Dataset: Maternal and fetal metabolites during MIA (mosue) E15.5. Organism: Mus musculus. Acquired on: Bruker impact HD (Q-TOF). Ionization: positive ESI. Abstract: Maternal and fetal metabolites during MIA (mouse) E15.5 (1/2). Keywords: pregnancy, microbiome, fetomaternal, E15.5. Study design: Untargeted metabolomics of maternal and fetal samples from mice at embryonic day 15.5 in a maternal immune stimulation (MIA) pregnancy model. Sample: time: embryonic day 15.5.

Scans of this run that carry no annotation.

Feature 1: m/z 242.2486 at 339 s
126.0283 11
130.9989 5
172.9562 5
175.0740 6
178.9556 8
186.0295 9
199.0984 7
222.9840 6
224.0501 6
226.9784 7
242.2466 100

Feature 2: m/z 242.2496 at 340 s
109.9596 5
114.9573 10
126.9943 9
163.0231 6
180.9808 8
186.1852 9
217.9880 8
225.1104 7
242.2489 100

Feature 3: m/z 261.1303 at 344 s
80.9468 9
131.0020 11
150.0040 5
151.9739 13
173.0450 13
185.0201 22
187.9313 8
191.0286 12
204.9972 8
212.9892 11
216.2313 19
223.0543 16
225.9022 5
254.9272 10
261.1316 100

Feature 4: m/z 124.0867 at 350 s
80.0178 11
88.0236 9
96.0415 8
99.0215 11
99.9512 9
100.0280 8
109.0381 8
124.0879 100

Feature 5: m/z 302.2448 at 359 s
129.0486 9
133.0995 13
137.0614 10
167.0255 7
183.1657 12
190.9499 8
192.9527 8
212.2405 11
222.8571 8
224.8914 12
225.9561 10
226.8972 23
235.8738 12
237.8948 8
238.2021 5
256.9368 10
258.0126 10
259.1403 10
261.0440 9
265.2517 7
274.9005 8
276.8786 12
299.3041 10
300.0946 10
302.2414 100

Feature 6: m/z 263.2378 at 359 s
81.0694 13
107.0762 9
109.0994 10
113.0959 12
121.1039 8
144.0337 14
147.1183 17
161.1367 9
168.1507 8
179.0833 5
179.1765 6
205.0823 5
220.9606 8
222.9853 14
245.2246 24
263.2381 100

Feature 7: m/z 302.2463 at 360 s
121.0762 8
132.9877 8
133.0941 11
150.9404 4
159.0650 7
161.0175 5
181.0302 7
182.9090 5
194.0993 5
196.0799 4
216.1776 7
224.0840 9
236.8799 5
239.9289 8
240.0616 4
247.0864 11
248.8077 7
257.9847 4
259.9749 5
264.1323 6
282.2766 7
285.1849 4
288.7104 7
300.0303 5
300.2434 10
302.2473 100

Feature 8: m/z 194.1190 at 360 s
89.0577 8
90.0616 14
90.9759 10
128.9350 8
133.0845 21
135.0433 32
147.1119 11
148.9880 10
149.0115 11
164.9764 18
167.0199 8
170.0217 11
170.9560 9
170.9704 12
177.1163 10
179.0850 10
194.1157 100

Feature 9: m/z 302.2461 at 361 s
214.9833 7
222.9363 8
256.9812 8
263.9405 6
279.0354 6
293.7599 7
302.2467 100

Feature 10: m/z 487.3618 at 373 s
107.9660 6
147.1165 4
180.9425 5
242.9021 4
255.2263 5
259.0204 5
283.1702 4
288.9207 5
293.8344 6
324.9366 5
350.7614 4
352.9338 5
372.9916 5
380.8669 4
382.3674 5
391.8504 4
395.0287 4
403.3888 6
406.0759 6
407.8500 7
424.9770 5
440.4012 5
440.5393 5
440.7044 6
447.2576 4
448.0267 6
485.2749 6
487.3611 100

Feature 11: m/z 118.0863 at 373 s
76.9290 9
118.0869 100

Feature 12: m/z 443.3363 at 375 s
120.0261 8
128.9473 7
130.9240 13
143.8426 33
164.9285 8
173.0802 11
243.9979 10
251.8568 7
299.0532 7
302.9062 8
318.9521 7
331.2128 11
341.0126 8
344.7882 11
352.9586 8
353.0317 11
359.8473 7
362.8924 9
374.1673 9
375.9855 9
382.0436 10
383.8716 8
386.4335 11
392.2276 10
394.8922 9
433.3143 7
441.2516 18
443.3353 100

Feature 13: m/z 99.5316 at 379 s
82.0638 12
86.9899 18
87.0040 38
90.9488 13
96.0098 100

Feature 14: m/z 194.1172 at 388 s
117.0564 38
133.0841 30
135.0450 100
135.1181 43
152.0811 41
164.9478 38
169.0029 49
184.9142 21

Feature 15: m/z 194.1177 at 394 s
116.9660 10
122.9720 7
133.0895 9
135.0432 28
151.1208 10
159.0114 6
164.9853 6
170.9493 5
170.9840 9
176.0017 16
194.1185 100

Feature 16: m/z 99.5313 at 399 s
84.0896 32
87.0053 84
96.0077 100

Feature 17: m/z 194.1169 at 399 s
89.0628 8
121.0757 7
125.9432 8
133.0887 9
135.0437 32
149.0067 12
151.9397 11
152.0088 5
176.9691 8
177.0235 6
194.1204 100

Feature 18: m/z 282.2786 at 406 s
85.0246 8
97.0995 8
100.1256 10
100.9998 6
126.0203 13
135.1169 20
136.1197 17
150.1856 11
170.1498 6
191.1797 6
192.8759 7
192.9554 12
194.0339 5
210.8488 8
220.0248 6
223.1844 6
234.9733 10
238.0837 8
239.1620 7
245.2352 7
247.2137 6
248.0159 6
257.9234 5
265.1688 5
265.2533 25
266.2572 8
275.7578 8
282.2821 100

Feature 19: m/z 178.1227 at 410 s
119.0170 4
119.0496 19
131.0011 10
151.1024 13
152.1058 4
153.9329 4
155.9767 7
158.9588 9
178.1236 100

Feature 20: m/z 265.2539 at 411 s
83.0872 4
93.0668 6
97.1083 12
109.0969 7
111.0885 4
116.9721 6
118.9603 7
135.1163 6
153.1428 6
185.1304 11
212.1492 12
225.9856 5
231.0654 11
241.0920 4
247.2414 19
265.2556 100

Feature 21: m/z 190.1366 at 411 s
108.9038 47
119.0503 58
126.0763 56
132.9896 100
144.9813 70
147.0335 60
176.0354 28
180.1278 95
190.1332 81

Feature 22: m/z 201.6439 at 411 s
102.0947 41
114.9818 64
132.9863 50
143.0881 30
154.9380 38
156.9801 39
158.9683 41
159.9291 61
161.0888 78
176.9347 100
178.9712 44
179.1280 62
179.9426 38
187.9977 44
188.1315 38
189.9756 31
190.1379 64
192.0619 33
198.0831 27
199.1365 45
200.0955 25

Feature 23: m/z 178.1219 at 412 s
119.0491 15
122.0970 8
167.0216 9
178.1245 100

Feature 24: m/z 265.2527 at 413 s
80.9499 8
83.0888 8
87.0362 9
95.0857 12
105.0351 9
111.1171 10
121.0978 10
135.1117 5
149.0136 14
155.1375 13
163.0021 8
167.0238 9
168.1439 6
169.9750 10
180.1386 9
207.9853 15
227.0362 9
241.0771 9
247.2592 13
249.2508 8
265.2547 100

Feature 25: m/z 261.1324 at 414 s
82.9464 11
161.0060 6
177.1137 9
181.9453 6
184.9939 9
205.8263 6
207.1166 11
214.9889 8
223.0473 8
224.9662 5
227.0523 8
237.9491 7
244.1229 7
259.1187 13
261.1298 100

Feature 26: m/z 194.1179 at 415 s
89.0608 11
114.0228 11
135.0452 21
147.0811 7
149.0130 9
150.9965 10
164.9841 7
169.9616 4
170.9726 8
178.9874 12
190.1486 19
190.9683 9
194.1189 100

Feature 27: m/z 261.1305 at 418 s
113.0585 12
124.0888 13
149.0074 18
164.9145 7
167.0079 8
174.0468 9
204.9985 15
223.0505 12
240.9383 21
244.1190 13
246.3033 19
261.1326 100

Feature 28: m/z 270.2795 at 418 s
113.0226 7
149.0134 5
149.9412 5
150.0155 4
176.9858 6
177.0084 11
178.1711 7
184.9846 9
185.9291 5
193.1961 6
206.2028 7
211.9659 3
242.9848 4
255.1516 5
270.2794 100

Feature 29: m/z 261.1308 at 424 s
80.9454 21
107.0875 12
168.9760 10
173.9530 6
177.0113 12
214.9803 11
216.9706 8
221.1090 14
222.8749 5
259.1179 12
261.1287 100

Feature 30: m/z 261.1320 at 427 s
123.1165 14
131.0029 8
135.1175 10
149.0092 16
162.0915 9
180.9339 9
191.9758 8
204.0068 9
207.1355 8
215.0608 10
224.0506 10
235.8214 5
235.8801 12
244.1227 8
244.8036 15
261.1296 100

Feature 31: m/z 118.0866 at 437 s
98.0171 7
118.0870 100

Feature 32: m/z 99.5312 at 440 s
79.0183 42
87.0040 100
88.0223 17
96.0056 7
97.0094 29
98.0250 19

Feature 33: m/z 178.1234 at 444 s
119.0477 93
131.0025 78
133.9722 83
135.9416 45
137.0898 73
137.8430 45
149.0117 100
167.0017 40
168.0197 53

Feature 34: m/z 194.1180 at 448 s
89.0604 6
105.0697 6
135.0457 12
138.9083 5
151.0955 5
167.0224 7
170.9678 7
176.9713 4
181.0300 9
183.0298 7
194.1193 100

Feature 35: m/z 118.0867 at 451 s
76.9313 4
90.0884 7
93.9505 10
98.0160 6
104.9386 5
118.0840 100

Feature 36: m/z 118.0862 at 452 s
100.0380 5
118.0871 100

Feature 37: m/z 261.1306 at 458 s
130.9945 3
184.9892 10
209.0132 5
215.0832 8
223.0491 5
224.0412 7
237.9614 9
241.0634 4
261.1334 100

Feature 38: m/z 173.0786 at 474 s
87.0455 7
114.9572 5
131.9280 4
133.9636 5
148.9724 4
167.9544 5
173.0791 100

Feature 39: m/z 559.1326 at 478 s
80.9468 8
87.0483 9
148.8610 6
208.9317 6
227.8813 8
238.9292 7
240.0666 5
258.9031 5
275.2182 5
300.0528 4
301.2207 6
302.9489 3
325.0517 5
356.0748 13
367.2304 4
367.8272 5
371.1109 9
374.0937 5
383.1647 5
452.1697 6
472.8800 4
476.1316 5
502.3272 3
516.0601 4
518.8683 5
537.1640 4
557.3634 5
559.1307 100

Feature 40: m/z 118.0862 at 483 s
116.9752 11
117.9599 24
117.9815 7
118.0701 21
118.0872 100

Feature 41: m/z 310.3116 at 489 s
82.9444 6
86.1061 7
93.0764 16
97.0799 8
97.1028 6
149.1381 7
163.1489 7
175.9850 7
179.1069 8
181.1606 8
184.1740 7
191.1765 13
192.0598 10
197.0502 8
221.1881 6
223.2075 6
232.0743 7
250.1146 6
255.2562 8
256.0877 7
262.8970 7
268.2566 8
274.0809 9
275.2705 14
282.9542 15
294.2887 6
302.9227 9
310.3129 100

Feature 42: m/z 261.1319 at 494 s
164.9243 8
215.1457 7
216.9939 11
225.0568 7
244.8850 11
259.1131 14
261.1306 100

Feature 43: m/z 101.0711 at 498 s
88.0224 23
97.0285 24
99.5333 7
101.0721 100

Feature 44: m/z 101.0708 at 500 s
79.0173 9
98.0090 18
99.0062 10
101.0720 100

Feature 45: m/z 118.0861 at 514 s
116.9338 11
116.9709 9
117.9550 8
118.0861 100

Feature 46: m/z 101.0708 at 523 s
76.9341 6
79.0189 9
88.0245 10
89.0017 23
97.0281 4
98.0055 4
99.0090 17
101.0682 100

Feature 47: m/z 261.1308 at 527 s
134.0984 8
157.0221 7
163.1112 10
172.1132 6
177.9850 6
224.8805 8
255.8948 4
258.7124 16
261.1327 100

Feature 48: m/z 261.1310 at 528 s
221.1216 4
228.8634 8
241.8540 10
243.8887 5
254.8798 5
261.1278 100

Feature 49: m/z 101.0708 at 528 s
98.0098 28
101.0713 100

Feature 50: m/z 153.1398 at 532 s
109.9327 11
110.1061 14
112.0720 12
134.9785 7
153.1391 100

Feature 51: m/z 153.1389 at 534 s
96.0226 11
126.0643 10
126.9925 13
140.9665 12
153.1372 100
